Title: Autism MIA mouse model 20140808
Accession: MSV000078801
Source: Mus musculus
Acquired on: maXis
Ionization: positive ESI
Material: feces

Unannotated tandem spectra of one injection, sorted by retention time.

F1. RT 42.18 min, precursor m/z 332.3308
95.101 / 35, 104.066 / 41,
121.099 / 28, 159.079 / 41,
159.931 / 36, 175.140 / 37,
183.140 / 32, 201.139 / 34,
201.164 / 35, 208.176 / 48,
221.227 / 29, 240.278 / 39,
240.918 / 43, 247.271 / 29,
265.250 / 30, 265.752 / 31,
281.239 / 31, 297.278 / 31,
299.267 / 82, 304.181 / 28,
313.284 / 30, 314.275 / 29,
315.221 / 30, 317.112 / 33,
327.223 / 36, 330.212 / 48,
330.338 / 44, 332.332 / 100

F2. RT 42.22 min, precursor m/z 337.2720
139.017 / 5, 146.070 / 5,
185.082 / 5, 232.803 / 4,
268.264 / 4, 335.256 / 100,
337.271 / 97

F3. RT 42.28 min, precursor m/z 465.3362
70.977 / 15, 135.025 / 14,
137.092 / 15, 138.102 / 15,
159.014 / 14, 164.933 / 18,
190.115 / 17, 205.097 / 15,
231.152 / 17, 233.155 / 15,
275.292 / 22, 285.318 / 15,
321.728 / 15, 328.213 / 16,
344.239 / 17, 345.266 / 16,
347.068 / 14, 347.872 / 16,
376.263 / 20, 383.335 / 16,
395.313 / 14, 399.368 / 15,
417.263 / 26, 418.275 / 16,
462.702 / 15, 463.275 / 18,
463.309 / 23, 465.341 / 100

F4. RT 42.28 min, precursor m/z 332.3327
79.094 / 27, 135.115 / 42,
139.150 / 30, 147.008 / 29,
153.154 / 26, 163.125 / 31,
165.925 / 35, 219.238 / 34,
239.242 / 37, 240.261 / 26,
243.176 / 34, 247.242 / 52,
251.886 / 32, 262.910 / 35,
265.140 / 28, 265.251 / 50,
266.255 / 26, 270.064 / 24,
282.173 / 34, 297.249 / 28,
297.275 / 100, 298.279 / 28,
299.097 / 37, 299.257 / 85,
301.274 / 27, 312.930 / 30,
314.270 / 28, 332.329 / 54

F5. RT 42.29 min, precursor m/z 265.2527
111.111 / 23, 123.114 / 24,
130.873 / 38, 135.128 / 34,
137.130 / 34, 147.086 / 11,
151.153 / 12, 164.142 / 19,
174.803 / 40, 177.178 / 14,
179.011 / 9, 217.042 / 25,
217.106 / 26, 223.894 / 17,
224.061 / 23, 237.128 / 26,
247.245 / 30, 251.151 / 18,
253.178 / 28, 260.707 / 9,
262.228 / 38, 263.112 / 28,
263.134 / 100, 265.253 / 30

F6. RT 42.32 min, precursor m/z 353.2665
149.130 / 11, 151.114 / 2,
160.981 / 9, 168.190 / 15,
178.163 / 10, 203.174 / 14,
214.128 / 14, 231.119 / 6,
240.175 / 12, 263.733 / 8,
265.027 / 5, 275.269 / 13,
277.096 / 11, 280.876 / 13,
285.111 / 14, 286.200 / 10,
287.199 / 12, 296.322 / 5,
301.289 / 12, 303.228 / 13,
331.308 / 11, 336.161 / 9,
343.286 / 13, 350.340 / 11,
351.167 / 12, 351.238 / 18,
351.290 / 11, 353.268 / 100

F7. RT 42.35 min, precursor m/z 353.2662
159.122 / 9, 184.074 / 13,
199.183 / 9, 202.121 / 11,
209.227 / 13, 213.200 / 8,
237.219 / 12, 250.150 / 12,
263.155 / 11, 287.185 / 12,
287.229 / 11, 290.253 / 10,
295.271 / 9, 305.246 / 10,
305.291 / 14, 312.814 / 7,
313.887 / 10, 314.289 / 8,
318.317 / 11, 319.261 / 13,
321.254 / 11, 338.293 / 11,
338.348 / 10, 351.191 / 13,
351.229 / 17, 351.281 / 10,
351.327 / 12, 353.266 / 100

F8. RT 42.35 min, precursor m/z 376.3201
46.030 / 21, 141.085 / 19,
184.974 / 18, 200.116 / 13,
207.095 / 12, 214.081 / 13,
239.039 / 28, 243.142 / 15,
284.251 / 17, 305.375 / 12,
308.961 / 18, 323.085 / 18,
327.233 / 16, 335.304 / 26,
362.199 / 17, 363.089 / 11,
373.145 / 22, 374.156 / 18,
376.321 / 100

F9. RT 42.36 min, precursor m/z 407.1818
125.103 / 14, 137.129 / 19,
139.033 / 22, 157.184 / 17,
173.135 / 15, 184.073 / 24,
217.197 / 19, 231.203 / 18,
262.259 / 18, 264.285 / 17,
265.107 / 20, 277.182 / 14,
278.292 / 15, 313.278 / 19,
318.313 / 17, 319.201 / 16,
332.234 / 17, 336.259 / 21,
337.276 / 100, 337.308 / 40,
338.275 / 17, 338.351 / 19,
363.305 / 23, 387.328 / 18,
389.330 / 17, 404.258 / 14,
405.203 / 37, 405.306 / 19

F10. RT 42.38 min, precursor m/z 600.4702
188.116 / 27, 274.174 / 29,
283.282 / 34, 287.196 / 53,
297.274 / 32, 321.238 / 47,
325.209 / 45, 340.252 / 36,
341.166 / 30, 396.397 / 31,
447.726 / 31, 454.327 / 27,
463.215 / 29, 553.287 / 48,
561.204 / 32, 582.491 / 27,
583.307 / 36, 596.817 / 33,
597.264 / 40, 597.402 / 32,
597.464 / 100, 597.518 / 41,
597.905 / 38, 598.275 / 29,
598.392 / 39, 598.447 / 92,
598.476 / 45, 600.471 / 75

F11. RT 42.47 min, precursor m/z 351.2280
109.062 / 11, 116.102 / 9,
123.079 / 10, 151.111 / 7,
169.122 / 9, 174.990 / 2,
195.177 / 10, 234.204 / 6,
236.210 / 7, 244.086 / 8,
287.196 / 7, 290.691 / 8,
293.219 / 8, 331.301 / 8,
335.206 / 8, 335.662 / 9,
336.270 / 6, 336.318 / 5,
338.312 / 10, 349.191 / 10,
349.269 / 9, 351.225 / 100

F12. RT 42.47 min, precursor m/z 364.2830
63.935 / 14, 65.988 / 20,
106.074 / 17, 130.103 / 15,
167.067 / 14, 178.995 / 10,
184.077 / 14, 191.178 / 11,
221.103 / 16, 223.986 / 13,
226.957 / 13, 275.252 / 18,
294.200 / 15, 305.278 / 8,
307.753 / 17, 308.203 / 14,
332.257 / 8, 345.211 / 10,
357.105 / 8, 361.288 / 11,
362.146 / 14, 362.238 / 24,
362.275 / 10, 364.281 / 100

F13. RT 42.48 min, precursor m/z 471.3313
147.117 / 31, 152.007 / 29,
187.103 / 33, 194.896 / 30,
203.135 / 27, 216.140 / 30,
217.145 / 27, 218.148 / 52,
218.192 / 26, 230.147 / 28,
231.125 / 28, 233.043 / 30,
242.167 / 28, 279.857 / 28,
289.888 / 32, 297.202 / 29,
317.137 / 30, 328.177 / 29,
335.261 / 60, 344.215 / 31,
345.222 / 44, 415.312 / 26,
468.352 / 44, 468.386 / 33,
468.835 / 30, 469.217 / 37,
469.327 / 83, 471.330 / 100

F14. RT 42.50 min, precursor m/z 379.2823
124.113 / 12, 146.096 / 8,
148.110 / 10, 184.077 / 8,
222.124 / 9, 229.851 / 5,
239.030 / 9, 239.052 / 3,
247.309 / 13, 251.116 / 9,
251.173 / 11, 266.151 / 8,
267.024 / 7, 274.079 / 8,
275.127 / 9, 297.161 / 5,
336.157 / 5, 336.259 / 5,
345.244 / 11, 361.231 / 11,
376.279 / 8, 376.313 / 23,
377.204 / 9, 377.246 / 8,
377.317 / 36, 379.282 / 100

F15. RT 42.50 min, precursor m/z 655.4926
123.121 / 11, 144.096 / 12,
159.037 / 12, 195.961 / 11,
202.124 / 12, 232.151 / 10,
319.228 / 18, 320.225 / 12,
322.232 / 10, 325.219 / 10,
329.154 / 13, 335.275 / 12,
337.272 / 11, 338.273 / 16,
347.261 / 10, 351.223 / 17,
375.253 / 12, 376.259 / 20,
445.344 / 13, 462.459 / 13,
511.461 / 12, 521.070 / 11,
610.408 / 12, 638.521 / 12,
651.446 / 18, 653.369 / 12,
653.466 / 24, 655.490 / 100

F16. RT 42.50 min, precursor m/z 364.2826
90.974 / 16, 106.064 / 16,
143.086 / 20, 208.133 / 19,
254.062 / 16, 282.277 / 16,
283.275 / 14, 299.328 / 16,
310.108 / 14, 319.180 / 17,
324.667 / 18, 326.206 / 14,
342.299 / 15, 343.414 / 6,
346.354 / 13, 351.203 / 18,
360.147 / 8, 360.766 / 6,
361.772 / 27, 362.088 / 16,
362.127 / 21, 362.195 / 16,
362.238 / 24, 362.310 / 18,
364.285 / 100

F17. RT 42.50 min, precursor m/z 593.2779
204.108 / 8, 337.230 / 9,
351.224 / 8, 351.255 / 8,
457.347 / 8, 457.422 / 8,
460.212 / 15, 461.232 / 10,
462.230 / 11, 477.247 / 10,
505.223 / 9, 506.219 / 10,
512.330 / 9, 512.761 / 9,
524.271 / 10, 527.360 / 10,
528.363 / 13, 533.255 / 31,
534.255 / 29, 551.261 / 19,
553.266 / 10, 564.227 / 11,
590.389 / 14, 591.256 / 23,
591.387 / 9, 591.419 / 10,
591.465 / 10, 593.274 / 100

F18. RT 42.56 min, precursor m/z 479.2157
91.058 / 18, 122.055 / 22,
122.082 / 23, 124.941 / 20,
139.139 / 22, 141.863 / 19,
142.953 / 18, 149.125 / 17,
153.060 / 19, 197.981 / 18,
204.110 / 18, 218.151 / 18,
252.233 / 100, 253.233 / 19,
269.167 / 21, 269.268 / 23,
293.181 / 20, 328.159 / 22,
377.139 / 21, 433.308 / 19,
453.379 / 21, 460.400 / 18,
461.193 / 28, 462.202 / 24,
462.473 / 51, 463.476 / 25,
477.324 / 26, 479.217 / 76

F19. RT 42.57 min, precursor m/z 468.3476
117.070 / 25, 143.090 / 23,
156.139 / 23, 156.840 / 24,
200.108 / 23, 201.107 / 22,
216.135 / 22, 228.137 / 28,
232.130 / 24, 238.975 / 26,
256.913 / 24, 270.142 / 25,
271.960 / 24, 315.182 / 22,
327.230 / 22, 344.226 / 92,
344.262 / 23, 345.225 / 26,
413.215 / 25, 423.292 / 25,
429.311 / 33, 451.382 / 28,
452.323 / 32, 453.316 / 29,
465.365 / 37, 466.339 / 58,
466.389 / 39, 468.347 / 100

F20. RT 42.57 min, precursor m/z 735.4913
146.118 / 10, 167.973 / 9,
184.070 / 23, 185.077 / 9,
190.060 / 10, 223.139 / 9,
265.153 / 12, 327.195 / 9,
357.206 / 9, 379.283 / 100,
380.284 / 12, 395.416 / 9,
401.935 / 9, 415.198 / 8,
432.274 / 9, 549.518 / 8,
573.619 / 10, 599.506 / 9,
651.424 / 12, 662.601 / 8,
669.560 / 12, 718.532 / 8,
731.442 / 9, 731.549 / 18,
732.520 / 11, 733.453 / 11,
733.547 / 9, 735.482 / 47

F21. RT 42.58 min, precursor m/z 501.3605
128.056 / 56, 137.054 / 45,
145.098 / 36, 171.113 / 38,
192.067 / 38, 211.026 / 51,
211.193 / 41, 214.166 / 39,
218.153 / 43, 226.116 / 44,
242.123 / 48, 244.126 / 44,
277.954 / 46, 282.140 / 38,
293.222 / 63, 357.973 / 36,
358.809 / 54, 362.922 / 61,
423.779 / 40, 442.324 / 38,
460.259 / 39, 463.313 / 51,
481.326 / 38, 484.310 / 38,
488.893 / 49, 499.320 / 100,
499.371 / 82, 501.359 / 56

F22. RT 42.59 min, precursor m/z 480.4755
116.052 / 30, 122.101 / 29,
125.059 / 30, 142.945 / 35,
173.099 / 37, 183.999 / 29,
193.099 / 27, 218.154 / 53,
229.161 / 35, 236.244 / 31,
239.273 / 27, 252.234 / 25,
264.308 / 25, 309.300 / 28,
395.317 / 27, 410.342 / 25,
441.137 / 26, 441.305 / 25,
443.195 / 26, 446.000 / 28,
455.536 / 25, 461.204 / 53,
461.454 / 25, 462.460 / 100,
463.477 / 42, 478.314 / 52,
478.350 / 29, 480.475 / 62

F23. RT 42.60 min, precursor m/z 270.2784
98.060 / 32, 102.093 / 39,
121.099 / 8, 138.095 / 58,
141.071 / 29, 147.117 / 38,
161.125 / 40, 169.083 / 24,
169.865 / 30, 188.157 / 42,
201.164 / 27, 218.247 / 36,
223.849 / 31, 228.223 / 33,
250.153 / 28, 255.153 / 27,
255.179 / 24, 268.147 / 40,
268.173 / 29, 270.280 / 100

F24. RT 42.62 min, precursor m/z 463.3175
71.076 / 46, 148.120 / 51,
149.089 / 62, 151.148 / 46,
158.093 / 49, 161.100 / 65,
165.089 / 47, 171.085 / 46,
173.028 / 66, 175.166 / 55,
185.123 / 42, 201.127 / 73,
212.108 / 44, 216.129 / 51,
320.293 / 58, 328.195 / 44,
361.031 / 58, 369.292 / 52,
383.242 / 45, 387.290 / 46,
390.289 / 65, 425.337 / 49,
435.265 / 65, 460.221 / 55,
460.298 / 100, 460.801 / 95,
461.241 / 54, 461.321 / 61

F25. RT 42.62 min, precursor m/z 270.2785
102.106 / 28, 120.078 / 18,
121.104 / 18, 123.079 / 25,
133.117 / 19, 138.965 / 23,
144.134 / 20, 189.163 / 18,
217.203 / 24, 227.170 / 17,
241.172 / 16, 256.104 / 17,
268.166 / 18, 270.278 / 100

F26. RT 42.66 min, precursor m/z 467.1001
58.922 / 40, 121.102 / 23,
135.000 / 29, 174.094 / 24,
188.045 / 25, 201.116 / 22,
202.118 / 21, 203.055 / 22,
216.164 / 23, 243.081 / 28,
270.182 / 22, 287.270 / 25,
306.206 / 23, 314.282 / 25,
340.165 / 22, 344.212 / 39,
345.156 / 32, 345.223 / 22,
355.225 / 23, 370.244 / 24,
429.356 / 21, 447.277 / 25,
448.304 / 45, 450.336 / 24,
464.357 / 31, 465.335 / 86,
465.363 / 59, 467.105 / 100

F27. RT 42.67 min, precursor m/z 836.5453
145.096 / 16, 146.996 / 28,
184.071 / 23, 379.287 / 25,
415.311 / 17, 427.763 / 17,
461.203 / 27, 462.201 / 31,
479.214 / 100, 479.261 / 18,
480.216 / 48, 481.226 / 26,
481.264 / 16, 482.246 / 20,
483.366 / 32, 484.669 / 18,
504.340 / 17, 651.528 / 28,
652.534 / 30, 652.589 / 29,
653.542 / 22, 654.603 / 23,
704.622 / 20, 776.591 / 23,
833.538 / 19, 833.593 / 23,
834.535 / 24, 836.554 / 58

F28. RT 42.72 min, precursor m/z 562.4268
174.118 / 29, 202.130 / 33,
210.048 / 33, 281.289 / 28,
301.237 / 26, 304.167 / 29,
308.134 / 46, 310.147 / 28,
326.170 / 35, 328.177 / 28,
331.236 / 34, 374.230 / 35,
405.784 / 32, 410.290 / 27,
470.701 / 26, 476.309 / 31,
491.584 / 33, 518.378 / 42,
529.195 / 30, 533.394 / 28,
546.397 / 76, 547.416 / 28,
558.946 / 28, 559.386 / 100,
559.486 / 36, 559.891 / 31,
560.379 / 78, 562.433 / 72

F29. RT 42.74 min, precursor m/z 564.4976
58.948 / 36, 127.106 / 25,
136.118 / 25, 156.099 / 25,
188.105 / 25, 217.145 / 28,
255.115 / 25, 292.167 / 28,
324.141 / 29, 327.216 / 26,
441.066 / 24, 496.360 / 30,
516.514 / 26, 517.165 / 27,
517.355 / 34, 521.338 / 31,
523.334 / 29, 534.367 / 25,
546.394 / 36, 547.436 / 25,
557.822 / 34, 561.119 / 25,
561.388 / 36, 561.503 / 29,
562.350 / 28, 562.415 / 59,
562.849 / 28, 564.490 / 100

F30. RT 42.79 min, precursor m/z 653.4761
195.099 / 24, 226.956 / 53,
264.150 / 27, 264.267 / 30,
275.190 / 23, 276.127 / 25,
294.935 / 33, 299.249 / 26,
317.204 / 25, 327.115 / 25,
335.261 / 23, 338.260 / 27,
352.282 / 26, 375.250 / 35,
434.307 / 25, 509.456 / 35,
520.290 / 31, 598.399 / 27,
620.413 / 25, 632.641 / 26,
639.456 / 24, 649.456 / 32,
650.489 / 52, 650.551 / 43,
650.923 / 27, 651.463 / 26,
651.891 / 24, 653.477 / 100

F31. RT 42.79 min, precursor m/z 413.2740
141.095 / 15, 155.099 / 19,
157.099 / 11, 159.117 / 31,
194.952 / 27, 204.250 / 28,
206.033 / 17, 215.177 / 23,
241.206 / 31, 251.183 / 19,
264.134 / 18, 266.258 / 39,
267.206 / 27, 295.286 / 28,
301.158 / 33, 303.218 / 25,
303.938 / 19, 327.231 / 17,
345.230 / 27, 348.281 / 19,
349.228 / 19, 354.236 / 26,
368.673 / 26, 395.385 / 25,
401.226 / 27, 411.092 / 27,
411.302 / 49, 413.268 / 100

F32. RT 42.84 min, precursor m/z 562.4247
184.963 / 21, 187.963 / 32,
202.119 / 31, 212.817 / 19,
217.141 / 29, 244.170 / 21,
282.290 / 21, 336.164 / 21,
342.210 / 22, 348.188 / 19,
353.151 / 21, 364.192 / 21,
371.170 / 20, 429.236 / 21,
434.231 / 26, 464.496 / 20,
519.365 / 20, 531.365 / 20,
543.382 / 20, 546.400 / 51,
547.405 / 25, 548.194 / 24,
559.133 / 19, 559.381 / 100,
559.434 / 38, 559.881 / 20,
560.392 / 50, 560.466 / 58

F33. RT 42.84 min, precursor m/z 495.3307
73.919 / 34, 77.977 / 25,
101.951 / 26, 171.887 / 24,
177.159 / 23, 216.137 / 27,
217.031 / 27, 218.153 / 30,
228.145 / 23, 231.142 / 36,
238.167 / 30, 239.153 / 26,
259.184 / 31, 285.248 / 25,
298.224 / 51, 329.247 / 32,
331.311 / 23, 363.255 / 29,
372.252 / 25, 412.294 / 26,
433.271 / 24, 460.310 / 32,
476.412 / 24, 482.389 / 25,
485.299 / 27, 491.539 / 36,
493.352 / 54, 495.335 / 100

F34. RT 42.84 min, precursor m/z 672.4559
209.123 / 65, 226.957 / 61,
230.053 / 63, 237.216 / 57,
240.129 / 66, 255.064 / 59,
258.192 / 59, 265.135 / 65,
266.148 / 62, 295.196 / 58,
297.250 / 61, 298.173 / 59,
356.222 / 63, 379.188 / 58,
393.249 / 62, 404.942 / 71,
460.314 / 66, 497.291 / 65,
510.489 / 58, 526.536 / 63,
531.438 / 65, 597.502 / 63,
640.316 / 62, 640.475 / 63,
669.436 / 100, 669.506 / 99,
670.535 / 99, 670.614 / 68

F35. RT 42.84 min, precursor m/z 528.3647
147.117 / 28, 161.140 / 35,
184.069 / 35, 230.156 / 33,
234.094 / 34, 242.114 / 41,
248.141 / 36, 280.289 / 29,
339.277 / 35, 354.299 / 29,
379.184 / 31, 384.246 / 32,
391.330 / 30, 394.744 / 31,
395.155 / 32, 400.248 / 100,
401.278 / 52, 402.250 / 31,
425.233 / 33, 440.395 / 47,
459.247 / 42, 470.282 / 31,
473.349 / 33, 512.338 / 64,
513.340 / 49, 525.446 / 31,
526.315 / 50, 526.354 / 34

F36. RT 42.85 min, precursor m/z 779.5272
123.077 / 28, 131.119 / 24,
146.985 / 24, 149.137 / 31,
184.072 / 100, 185.079 / 26,
188.146 / 30, 252.132 / 27,
271.281 / 26, 274.191 / 27,
318.179 / 28, 339.028 / 28,
353.245 / 27, 416.333 / 25,
465.221 / 24, 477.320 / 28,
495.359 / 30, 528.486 / 28,
590.509 / 24, 600.573 / 26,
621.417 / 26, 636.517 / 25,
637.521 / 27, 679.417 / 32,
708.459 / 43, 776.550 / 30,
777.550 / 42, 779.525 / 80

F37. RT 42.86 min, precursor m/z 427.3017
123.116 / 20, 147.056 / 21,
148.119 / 16, 155.082 / 21,
163.112 / 18, 163.142 / 16,
165.092 / 15, 167.082 / 17,
172.108 / 16, 187.152 / 16,
190.096 / 19, 203.092 / 20,
210.079 / 17, 212.078 / 15,
217.185 / 16, 311.289 / 16,
357.157 / 18, 359.220 / 18,
364.746 / 19, 378.031 / 21,
385.186 / 21, 395.720 / 16,
411.341 / 21, 412.386 / 16,
424.282 / 19, 425.285 / 31,
425.327 / 19, 427.304 / 100

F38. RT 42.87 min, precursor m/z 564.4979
85.063 / 26, 170.108 / 20,
202.122 / 55, 217.138 / 17,
220.984 / 23, 228.133 / 17,
322.140 / 21, 354.404 / 17,
362.918 / 25, 420.392 / 17,
464.303 / 24, 479.342 / 22,
490.309 / 18, 497.348 / 17,
503.366 / 17, 517.363 / 17,
523.338 / 26, 546.401 / 37,
548.413 / 35, 561.392 / 44,
561.477 / 32, 562.259 / 20,
562.297 / 23, 562.348 / 17,
562.421 / 69, 562.502 / 24,
562.847 / 18, 564.503 / 100

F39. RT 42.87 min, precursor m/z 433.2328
97.095 / 40, 123.068 / 48,
147.114 / 46, 155.013 / 100,
158.969 / 55, 160.069 / 51,
171.100 / 40, 185.079 / 41,
191.067 / 53, 205.094 / 43,
218.156 / 48, 245.224 / 58,
246.224 / 43, 254.248 / 49,
258.185 / 51, 263.237 / 70,
264.234 / 42, 270.309 / 61,
276.298 / 42, 282.193 / 47,
301.147 / 53, 335.260 / 41,
337.282 / 62, 363.283 / 47,
373.222 / 46, 415.343 / 53,
430.323 / 77, 431.271 / 45

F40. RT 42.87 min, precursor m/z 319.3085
46.904 / 21, 123.096 / 35,
137.103 / 30, 143.912 / 33,
166.179 / 4, 251.239 / 22,
259.228 / 26, 269.062 / 27,
301.312 / 7, 304.316 / 25,
317.158 / 26, 319.310 / 100

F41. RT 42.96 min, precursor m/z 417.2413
116.052 / 27, 125.099 / 33,
142.936 / 34, 147.090 / 35,
153.051 / 40, 167.072 / 33,
194.977 / 36, 209.964 / 29,
215.133 / 31, 235.154 / 49,
263.227 / 31, 269.131 / 33,
287.152 / 36, 291.145 / 29,
321.133 / 30, 331.138 / 35,
335.221 / 34, 347.265 / 31,
351.207 / 31, 351.248 / 29,
351.267 / 32, 354.251 / 31,
355.191 / 33, 376.263 / 40,
414.279 / 33, 415.243 / 38,
415.313 / 100, 415.385 / 38

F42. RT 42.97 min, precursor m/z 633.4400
111.119 / 45, 153.124 / 53,
153.144 / 54, 155.975 / 50,
159.024 / 47, 178.126 / 46,
184.072 / 49, 282.274 / 46,
285.739 / 58, 310.249 / 45,
317.190 / 52, 362.912 / 83,
369.318 / 52, 408.247 / 52,
421.275 / 55, 430.909 / 55,
495.187 / 45, 571.440 / 53,
616.402 / 50, 620.455 / 47,
629.434 / 79, 629.739 / 50,
630.444 / 48, 630.509 / 46,
631.301 / 49, 631.436 / 88,
631.497 / 100, 631.540 / 46

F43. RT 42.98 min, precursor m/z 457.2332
109.102 / 4, 120.968 / 3,
124.934 / 4, 144.856 / 4,
176.997 / 4, 178.187 / 4,
195.002 / 6, 219.140 / 4,
226.906 / 4, 261.198 / 3,
306.039 / 4, 326.106 / 4,
337.276 / 10, 342.891 / 5,
377.267 / 6, 380.033 / 4,
393.205 / 4, 403.324 / 4,
410.201 / 4, 414.275 / 4,
437.215 / 4, 437.428 / 4,
438.206 / 4, 440.215 / 4,
448.914 / 4, 455.287 / 4,
455.353 / 11, 457.232 / 100

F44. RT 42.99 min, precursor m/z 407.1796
150.081 / 31, 170.989 / 30,
178.122 / 34, 184.077 / 26,
203.174 / 25, 217.209 / 32,
221.181 / 29, 237.217 / 32,
250.178 / 22, 255.087 / 22,
266.164 / 24, 271.124 / 24,
278.183 / 28, 289.133 / 25,
294.207 / 27, 337.106 / 22,
339.237 / 28, 362.158 / 26,
365.286 / 26, 369.215 / 25,
387.219 / 30, 391.299 / 22,
404.235 / 26, 404.323 / 40,
405.263 / 38, 405.303 / 25,
405.345 / 25, 407.178 / 100

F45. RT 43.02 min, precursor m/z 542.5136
110.115 / 58, 111.062 / 66,
133.107 / 71, 150.064 / 78,
153.969 / 64, 154.970 / 58,
218.153 / 59, 248.163 / 70,
270.285 / 96, 288.295 / 67,
292.167 / 70, 298.269 / 55,
322.228 / 63, 355.892 / 67,
385.132 / 60, 388.221 / 58,
433.250 / 58, 453.950 / 59,
471.352 / 71, 489.271 / 69,
501.190 / 100, 512.351 / 63,
525.509 / 92, 529.391 / 56,
540.244 / 56, 540.323 / 70,
540.541 / 100, 542.515 / 81

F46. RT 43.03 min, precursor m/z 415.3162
126.943 / 16, 185.187 / 19,
188.110 / 18, 219.100 / 14,
248.125 / 17, 296.106 / 13,
297.246 / 11, 301.185 / 23,
302.141 / 16, 308.150 / 18,
317.151 / 15, 323.321 / 16,
335.151 / 13, 336.328 / 15,
340.325 / 13, 350.298 / 11,
351.255 / 13, 371.238 / 13,
373.218 / 13, 377.312 / 21,
385.186 / 12, 395.352 / 19,
397.177 / 11, 412.294 / 17,
413.280 / 48, 413.316 / 67,
413.375 / 16, 415.316 / 100

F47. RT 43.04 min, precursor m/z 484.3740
107.088 / 44, 158.090 / 45,
167.074 / 41, 174.089 / 56,
218.160 / 41, 218.179 / 60,
232.132 / 39, 238.953 / 42,
252.233 / 40, 253.247 / 39,
281.262 / 50, 283.159 / 41,
293.303 / 42, 309.286 / 45,
321.286 / 39, 342.232 / 43,
351.292 / 42, 359.864 / 40,
386.174 / 43, 395.158 / 47,
415.307 / 69, 416.325 / 58,
445.487 / 44, 481.350 / 82,
481.484 / 39, 482.365 / 100,
482.796 / 41, 484.374 / 100

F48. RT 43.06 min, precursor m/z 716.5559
125.094 / 49, 184.075 / 79,
188.118 / 38, 226.948 / 47,
247.230 / 38, 272.266 / 40,
282.280 / 54, 295.121 / 42,
325.276 / 39, 339.285 / 44,
368.340 / 43, 369.301 / 100,
458.370 / 48, 515.298 / 47,
537.515 / 83, 554.507 / 60,
554.546 / 54, 556.524 / 56,
577.509 / 83, 578.528 / 39,
579.516 / 45, 601.284 / 44,
653.433 / 58, 712.544 / 46,
713.490 / 51, 713.541 / 45,
714.517 / 68, 714.552 / 66

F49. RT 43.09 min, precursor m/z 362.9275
131.173 / 45, 158.965 / 100,
159.124 / 51, 184.071 / 46,
189.991 / 42, 195.068 / 46,
226.952 / 87, 226.996 / 42,
227.286 / 29, 227.946 / 42,
303.341 / 16, 315.291 / 43,
317.236 / 14, 318.274 / 41,
345.325 / 27, 347.279 / 43,
347.316 / 30, 360.245 / 35,
360.320 / 37, 360.369 / 32,
361.208 / 24, 361.266 / 50,
361.294 / 29

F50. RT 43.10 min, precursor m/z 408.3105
108.043 / 22, 139.108 / 22,
151.055 / 24, 151.091 / 21,
152.065 / 45, 164.101 / 20,
191.180 / 28, 194.108 / 24,
199.023 / 22, 206.112 / 21,
206.154 / 40, 207.147 / 25,
209.158 / 23, 220.160 / 25,
221.173 / 100, 222.173 / 20,
237.158 / 22, 248.156 / 32,
250.177 / 73, 251.178 / 21,
266.182 / 39, 267.108 / 20,
269.055 / 21, 295.176 / 22,
362.297 / 22, 388.918 / 22,
398.843 / 24, 405.310 / 24

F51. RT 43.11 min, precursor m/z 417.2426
131.053 / 20, 148.078 / 30,
152.073 / 18, 160.041 / 20,
177.172 / 18, 189.074 / 20,
195.096 / 17, 201.135 / 26,
223.103 / 20, 264.127 / 26,
274.787 / 21, 275.133 / 18,
284.130 / 26, 335.297 / 32,
339.255 / 27, 349.168 / 21,
351.221 / 21, 351.255 / 17,
385.174 / 16, 398.375 / 19,
414.312 / 18, 414.351 / 16,
414.424 / 17, 415.060 / 16,
415.100 / 19, 415.313 / 100,
415.352 / 36, 417.242 / 26
